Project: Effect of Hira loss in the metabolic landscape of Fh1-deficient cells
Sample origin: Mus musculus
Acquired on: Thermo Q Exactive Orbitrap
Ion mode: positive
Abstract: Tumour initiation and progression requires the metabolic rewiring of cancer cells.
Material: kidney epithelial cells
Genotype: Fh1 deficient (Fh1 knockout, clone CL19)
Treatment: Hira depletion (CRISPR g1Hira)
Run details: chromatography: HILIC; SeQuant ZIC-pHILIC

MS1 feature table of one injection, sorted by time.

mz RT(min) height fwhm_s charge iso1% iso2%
149.117 10.71 2.1e5 34 - - -
306.129 10.73 2.4e6 9 1 11 -
313.175 10.73 6.1e5 25 - - -
92.071 10.73 3.8e5 14 - - -
433.203 10.73 3.6e5 9 - - -
89.107 10.73 3.0e5 10 - - -
212.127 10.73 2.8e5 9 - - -
135.101 10.73 2.4e5 16 - - -
262.143 10.73 2.3e5 5 - - -
162.076 10.75 1.5e6 16 - - -
100.112 10.75 4.3e5 25 - - -
506.204 10.75 3.4e5 7 - - -
297.159 10.75 2.9e5 9 - - -
235.154 10.75 2.6e5 13 - - -
126.074 10.75 2.4e5 13 - - -
446.167 10.75 2.3e5 6 - - -
98.983 10.77 9.0e5 9 - - -
405.199 10.77 3.2e5 12 - - -
385.196 10.77 3.1e5 28 - - -
134.045 10.79 2.2e6 9 - - -
360.150 10.79 1.0e6 29 - - -
344.034 10.79 6.5e5 28 - - -
343.123 10.79 6.5e5 16 - - -
513.139 10.79 5.4e5 13 - - -
172.096 10.79 3.9e5 3 - - -
88.112 10.81 5.4e5 6 - - -
300.194 10.81 4.4e5 6 - - -
195.122 10.81 4.1e5 8 - - -
491.156 10.83 2.3e6 16 1 21 -
264.054 10.83 7.8e5 17 - - -
275.052 10.83 5.1e5 6 - - -
168.113 10.83 4.9e5 6 - - -
151.096 10.83 4.3e5 19 - - -
156.042 10.85 8.2e5 23 - - -
158.154 10.85 4.9e5 5 - - -
531.136 10.85 2.4e5 13 - - -
239.138 10.87 1.1e6 71 - - -
339.108 10.87 1.0e6 28 - - -
353.123 10.87 2.6e5 7 - - -
473.138 10.89 2.3e6 24 - - -
98.984 10.89 2.0e6 9 - - -
263.054 10.91 1.3e6 38 - - -
71.072 10.91 6.6e5 9 - - -
193.143 10.94 6.7e5 83 - - -
551.209 10.94 3.1e5 9 - - -
184.094 10.96 1.5e6 13 - - -
86.096 10.96 9.4e5 12 - - -
579.230 10.98 1.5e6 17 - - -
86.095 10.98 1.0e6 12 - - -
550.205 11.00 2.4e6 19 - - -
98.983 11.00 2.0e6 14 - - -
606.248 11.00 1.7e6 23 - - -
264.047 11.00 1.4e6 36 - - -
263.049 11.00 1.2e6 35 - - -
456.200 11.00 1.2e6 17 - - -
166.026 11.00 1.1e6 16 - - -
638.192 11.00 7.6e5 8 - - -
366.024 11.00 5.6e5 8 - - -
768.119 11.00 2.8e5 10 - - -
219.174 11.00 2.6e5 14 - - -
305.251 11.02 7.0e5 12 - - -
80.973 11.02 5.0e5 12 - - -
397.155 11.04 1.8e6 36 - - -
656.252 11.04 6.4e5 6 - - -
425.044 11.06 8.9e5 8 - - -
242.126 11.06 7.2e5 22 - - -
607.251 11.06 6.1e5 7 - - -
104.103 11.06 5.9e5 5 - - -
98.789 11.06 2.7e5 35 - - -
384.114 11.08 8.7e5 7 - - -
109.076 11.08 2.7e5 17 - - -
377.150 11.10 1.2e6 28 - - -
389.120 11.12 1.6e6 21 - - -
184.142 11.12 4.8e5 12 - - -
600.209 11.12 2.2e5 14 - - -
91.783 11.14 8.8e5 25 - - -
582.209 11.14 5.2e5 12 - - -
198.123 11.14 4.7e5 16 - - -
213.123 11.16 8.5e5 8 - - -
104.111 11.18 8.9e5 8 - - -
184.088 11.20 2.0e6 30 - - -
205.082 11.20 7.1e5 7 - - -
271.103 11.20 6.2e5 8 - - -
184.043 11.20 5.8e5 12 - - -
184.090 11.21 1.3e6 31 - - -
111.117 11.21 7.4e5 9 - - -
414.162 11.21 6.3e5 8 - - -
104.103 11.21 6.0e5 5 - - -
222.029 11.21 5.4e5 12 - - -
276.118 11.21 4.4e5 5 - - -
489.114 11.23 9.8e5 9 - - -
140.011 11.23 7.1e5 39 - - -
397.167 11.23 7.0e5 13 - - -
184.050 11.23 6.2e5 18 - - -
173.021 11.23 5.3e5 12 - - -
332.998 11.23 4.7e5 8 - - -
207.059 11.23 4.5e5 25 - - -
262.150 11.25 6.9e5 9 - - -
86.096 11.25 6.1e5 10 - - -
72.081 11.25 6.0e5 16 - - -
298.097 11.25 5.7e5 5 - - -
279.686 11.25 5.7e5 6 - - -
406.202 11.25 4.7e5 18 - - -
355.011 11.25 4.5e5 6 - - -
170.057 11.25 4.1e5 7 - - -
100.076 11.25 4.0e5 7 - - -
442.185 11.27 1.5e6 9 - - -
131.118 11.27 6.4e5 14 - - -
610.231 11.29 7.6e5 18 - - -
456.185 11.29 4.8e5 7 - - -
531.136 11.31 9.0e5 12 - - -
184.057 11.31 8.5e5 7 - - -
250.051 11.33 1.8e6 18 - - -
559.157 11.33 1.6e6 16 1 31 -
348.070 11.33 1.2e6 19 - - -
273.119 11.33 9.7e5 12 - - -
260.053 11.33 8.0e5 9 - - -
89.107 11.33 7.0e5 15 - - -
610.183 11.33 4.1e5 10 - - -
275.103 11.33 4.0e5 14 - - -
300.194 11.35 8.7e5 9 - - -
484.207 11.35 5.5e5 9 - - -
336.147 11.35 3.5e5 7 - - -
241.031 11.37 7.9e5 10 - - -
330.072 11.37 5.9e5 12 - - -
401.139 11.37 4.8e5 14 - - -
168.113 11.37 3.6e5 3 - - -
541.160 11.37 3.3e5 15 - - -
212.077 11.39 6.7e5 9 - - -
284.032 11.39 3.1e5 8 - - -
88.076 11.41 1.7e6 9 - - -
144.048 11.41 1.2e6 16 - - -
102.074 11.41 5.9e5 36 - - -
139.098 11.41 3.2e5 20 - - -
405.199 11.41 3.2e5 15 - - -
266.109 11.41 3.0e5 13 - - -
637.134 11.41 3.0e5 13 - - -
560.077 11.41 2.7e5 9 - - -
476.199 11.45 8.3e5 19 - - -
276.118 11.45 7.2e5 7 - - -
296.064 11.45 4.2e5 6 - - -
394.189 11.45 3.0e5 8 - - -
173.092 11.45 2.7e5 23 - - -
400.244 11.46 2.4e6 261 1 24 -
365.206 11.46 5.8e5 253 - - -
664.115 11.46 5.1e5 8 - - -
587.247 11.46 4.4e5 12 2 66 -
167.101 11.46 4.1e5 77 - - -
109.076 11.46 3.2e5 13 - - -
383.217 11.48 2.0e6 260 - - -
212.078 11.48 7.8e5 26 - - -
380.173 11.48 3.9e5 24 - - -
349.117 11.48 3.2e5 13 - - -
212.071 11.48 3.1e5 22 - - -
184.139 11.48 3.1e5 10 - - -
271.151 11.48 3.1e5 17 - - -
474.140 11.48 3.0e5 19 - - -
414.259 11.48 3.0e5 10 - - -
131.053 11.48 2.8e5 14 - - -
625.114 11.50 1.9e6 9 1 23 -
340.027 11.50 1.1e6 22 - - -
405.008 11.50 4.7e5 9 - - -
129.102 11.50 3.8e5 71 - - -
232.117 11.50 3.0e5 10 - - -
300.202 11.50 2.5e5 12 - - -
395.109 11.52 1.9e6 9 - - -
88.076 11.52 1.8e6 10 - - -
422.035 11.52 9.6e5 8 - - -
195.088 11.52 8.9e5 29 - - -
98.984 11.52 8.5e5 5 - - -
264.054 11.52 5.1e5 15 - - -
423.078 11.52 3.7e5 6 - - -
168.065 11.52 2.4e5 12 - - -
138.055 11.54 1.2e6 7 - - -
290.020 11.54 5.6e5 8 - - -
158.154 11.54 5.4e5 68 - - -
168.069 11.54 5.2e5 5 - - -
144.065 11.54 5.1e5 7 - - -
232.140 11.54 4.8e5 10 - - -
215.103 11.54 4.7e5 13 - - -
184.047 11.54 4.7e5 10 - - -
190.116 11.54 4.1e5 13 - - -
213.040 11.54 4.0e5 5 - - -
234.025 11.54 4.0e5 8 - - -
184.103 11.54 3.5e5 5 - - -
112.076 11.54 3.2e5 8 - - -
97.040 11.54 3.0e5 9 - - -
139.018 11.54 2.7e5 5 - - -
332.561 11.54 2.6e5 8 - - -
106.086 11.54 2.6e5 27 - - -
180.086 11.54 2.5e5 8 - - -
190.107 11.56 1.0e6 260 - - -
90.055 11.56 5.1e5 93 - - -
630.070 11.56 4.6e5 7 - - -
225.134 11.56 4.2e5 9 - - -
71.072 11.56 2.8e5 15 - - -
130.159 11.56 2.5e5 7 - - -
615.153 11.58 3.4e5 8 - - -
274.092 11.58 2.9e5 6 - - -
212.108 11.60 1.2e6 41 - - -
382.200 11.60 1.1e6 31 - - -
275.258 11.60 3.0e5 21 - - -
343.164 11.60 2.9e5 7 - - -
212.177 11.60 2.7e5 15 - - -
218.102 11.60 2.7e5 23 - - -
324.059 11.62 5.6e5 8 - - -
196.080 11.62 5.1e5 17 - - -
425.177 11.62 4.7e5 12 - - -
141.113 11.62 3.8e5 9 - - -
275.103 11.62 3.6e5 10 - - -
102.091 11.62 2.9e5 10 - - -
486.280 11.62 2.5e5 5 - - -
220.182 11.62 2.5e5 9 - - -
155.081 11.62 2.5e5 19 - - -
313.175 11.64 6.2e5 36 - - -
187.127 11.64 3.8e5 24 - - -
72.081 11.64 3.8e5 9 - - -
422.183 11.64 3.1e5 7 - - -
292.102 11.64 2.4e5 6 - - -
165.102 11.64 2.4e5 12 - - -
445.164 11.66 1.4e6 9 - - -
187.107 11.66 1.0e6 263 - - -
157.170 11.66 8.1e5 34 - - -
86.060 11.66 7.1e5 34 - - -
212.075 11.66 4.5e5 17 - - -
235.092 11.66 3.8e5 5 - - -
637.134 11.66 3.6e5 10 - - -
146.165 11.66 3.3e5 7 - - -
235.154 11.66 3.2e5 21 - - -
122.081 11.66 2.5e5 10 - - -
299.162 11.66 2.4e5 23 - - -
184.066 11.68 1.3e6 19 - - -
132.102 11.68 6.8e5 22 - - -
300.194 11.68 6.2e5 9 - - -
262.103 11.68 5.1e5 12 - - -
89.107 11.68 4.3e5 9 - - -
243.137 11.68 4.3e5 8 - - -
212.118 11.68 3.9e5 19 - - -
183.078 11.68 3.9e5 7 - - -
148.080 11.68 3.8e5 6 - - -
136.087 11.68 3.0e5 12 - - -
405.199 11.68 2.8e5 9 - - -
176.092 11.68 2.7e5 16 - - -
128.082 11.68 2.7e5 8 - - -
138.066 11.68 2.6e5 17 - - -
405.172 11.68 2.6e5 7 - - -
88.076 11.70 1.9e6 13 - - -
424.185 11.70 8.2e5 31 - - -
74.060 11.70 7.8e5 30 - - -
98.983 11.70 7.5e5 27 - - -
165.113 11.70 6.0e5 163 - - -
353.206 11.70 5.1e5 16 - - -
92.071 11.70 4.6e5 17 - - -
330.072 11.70 4.6e5 12 - - -
86.096 11.70 4.0e5 26 - - -
126.103 11.70 4.0e5 7 - - -
161.092 11.70 3.7e5 13 - - -
130.086 11.70 3.3e5 8 - - -
358.050 11.70 3.0e5 9 - - -
84.064 11.70 3.0e5 6 - - -
249.123 11.70 2.6e5 24 - - -
285.147 11.70 2.4e5 12 - - -
428.275 11.70 2.2e5 8 - - -
151.050 11.70 2.0e5 8 - - -
129.066 11.72 6.6e5 224 - - -
357.055 11.72 5.4e5 8 - - -
372.065 11.72 3.0e5 13 - - -
123.040 11.72 2.6e5 22 - - -
578.273 11.72 2.6e5 21 - - -
110.071 11.72 2.5e5 9 - - -
531.136 11.72 2.2e5 9 - - -
271.151 11.72 1.9e5 9 - - -
202.108 11.74 2.0e5 15 - - -
79.021 11.76 2.3e6 17 - - -
374.062 11.76 2.4e5 5 - - -
259.113 11.76 2.1e5 13 - - -
332.561 11.77 3.6e5 12 - - -
148.060 11.79 3.9e5 21 - - -
190.050 11.79 2.9e5 13 - - -
258.662 11.81 1.6e6 10 2 34 -
260.196 11.81 9.0e5 15 - - -
250.988 11.81 2.5e5 34 - - -
84.044 11.81 2.5e5 8 - - -
248.087 11.83 2.7e5 12 - - -
221.077 11.83 1.9e5 8 - - -
76.076 11.87 2.6e5 9 - - -
223.074 11.87 2.5e5 9 - - -
98.984 11.89 7.9e5 50 - - -
176.962 11.89 4.5e5 17 - - -
256.927 11.89 2.5e5 12 - - -
433.886 11.91 9.4e5 25 - - -
134.117 11.91 4.4e5 14 - - -
84.044 11.91 2.3e5 6 - - -
416.860 11.93 1.8e6 25 - - -
336.894 11.93 8.5e5 27 - - -
324.059 11.95 2.3e5 15 - - -
190.957 11.97 5.2e5 31 - - -
297.159 11.97 4.0e5 134 - - -
353.920 11.97 2.9e5 28 - - -
188.958 11.99 4.7e5 30 - - -
212.117 11.99 3.6e5 10 - - -
212.075 11.99 3.3e5 10 - - -
289.139 11.99 2.8e5 22 - - -
348.028 11.99 2.6e5 15 - - -
170.081 11.99 2.4e5 29 - - -
397.165 11.99 2.1e5 6 - - -
229.118 12.01 2.0e5 15 - - -
88.076 12.04 1.9e6 17 - - -
438.842 12.04 8.5e5 30 - - -
276.155 12.04 3.6e5 8 - - -
102.055 12.04 2.6e5 9 - - -
300.645 12.04 2.1e5 9 - - -
98.984 12.06 5.5e5 21 - - -
205.081 12.06 4.6e5 13 - - -
245.149 12.06 2.0e5 39 - - -
139.050 12.10 5.3e5 202 - - -
144.085 12.10 2.2e5 24 - - -
136.112 12.12 1.9e6 303 - - -
86.096 12.12 4.0e5 13 - - -
97.040 12.12 3.5e5 22 - - -
99.055 12.12 3.3e5 6 - - -
193.133 12.12 3.0e5 74 - - -
94.065 12.12 2.1e5 19 - - -
262.143 12.18 2.5e5 37 - - -
136.087 12.20 2.4e5 8 - - -
358.875 12.20 2.3e5 28 - - -
221.138 12.20 2.0e5 10 - - -
191.066 12.22 8.5e5 10 - - -
243.026 12.22 4.2e5 20 - - -
299.171 12.24 4.3e5 22 - - -
261.037 12.24 3.0e5 7 - - -
184.083 12.28 4.4e5 16 - - -
664.115 12.28 2.7e5 19 - - -
385.196 12.28 2.5e5 10 - - -
212.069 12.28 2.3e5 24 - - -
206.152 12.29 1.1e6 14 2 27 -
205.154 12.29 1.0e6 12 - - -
180.102 12.29 2.6e5 25 - - -
212.061 12.29 2.4e5 8 - - -
273.037 12.29 2.3e5 13 - - -
259.113 12.29 2.0e5 7 - - -
257.149 12.31 1.4e6 258 - - -
484.276 12.31 5.6e5 7 - - -
286.201 12.31 3.6e5 41 - - -
291.640 12.31 2.2e5 10 - - -
240.142 12.31 2.1e5 10 - - -
130.050 12.33 1.9e6 38 - - -
88.076 12.33 1.6e6 10 - - -
395.160 12.33 1.2e6 12 - - -
313.111 12.33 5.1e5 9 - - -
292.126 12.33 2.8e5 9 - - -
72.781 12.33 2.6e5 8 - - -
155.081 12.33 2.5e5 23 - - -
438.178 12.33 2.0e5 28 - - -
212.112 12.35 6.8e5 9 - - -
502.217 12.35 6.1e5 8 - - -
589.043 12.35 4.5e5 9 - - -
212.128 12.35 3.8e5 6 - - -
382.200 12.35 3.6e5 14 - - -
198.113 12.35 3.3e5 7 - - -
567.061 12.35 3.1e5 8 - - -
665.038 12.35 2.0e5 7 - - -
405.009 12.37 2.4e6 9 - - -
422.035 12.37 2.1e6 9 1 14 -
519.178 12.37 5.7e5 15 1 26 -
228.123 12.37 5.1e5 156 - - -
212.059 12.37 4.1e5 8 - - -
212.132 12.37 2.6e5 19 - - -
91.054 12.37 2.1e5 7 - - -
170.057 12.37 2.0e5 7 - - -
839.521 12.39 2.9e5 7 - - -
396.167 12.39 2.8e5 9 - - -
186.016 12.43 5.6e5 14 - - -
358.875 12.47 2.4e5 14 - - -
177.051 12.49 2.1e6 8 - - -
134.045 12.49 1.1e6 8 - - -
175.144 12.49 4.7e5 12 - - -
159.040 12.49 2.7e5 9 - - -
364.065 12.49 2.4e5 13 - - -
164.128 12.51 7.2e5 14 - - -
122.081 12.51 2.8e5 5 - - -
151.096 12.53 3.3e5 192 - - -
370.233 12.53 3.2e5 46 - - -
191.128 12.53 2.1e5 10 - - -
290.145 12.55 2.2e6 9 1 9 -
427.094 12.55 4.3e5 8 - - -
212.077 12.57 5.6e5 14 - - -
212.059 12.57 2.5e5 6 - - -
230.140 12.57 2.2e5 16 - - -
137.115 12.57 2.0e5 38 - - -
212.115 12.59 4.9e5 57 - - -
225.015 12.62 6.4e5 9 - - -
278.063 12.62 6.3e5 8 - - -
127.039 12.62 4.1e5 8 - - -
79.021 12.64 2.3e6 9 - - -
261.037 12.64 6.1e5 10 - - -
243.026 12.64 4.6e5 9 - - -
559.157 12.64 3.8e5 33 - - -
283.018 12.64 3.4e5 10 - - -
184.065 12.64 2.9e5 7 - - -
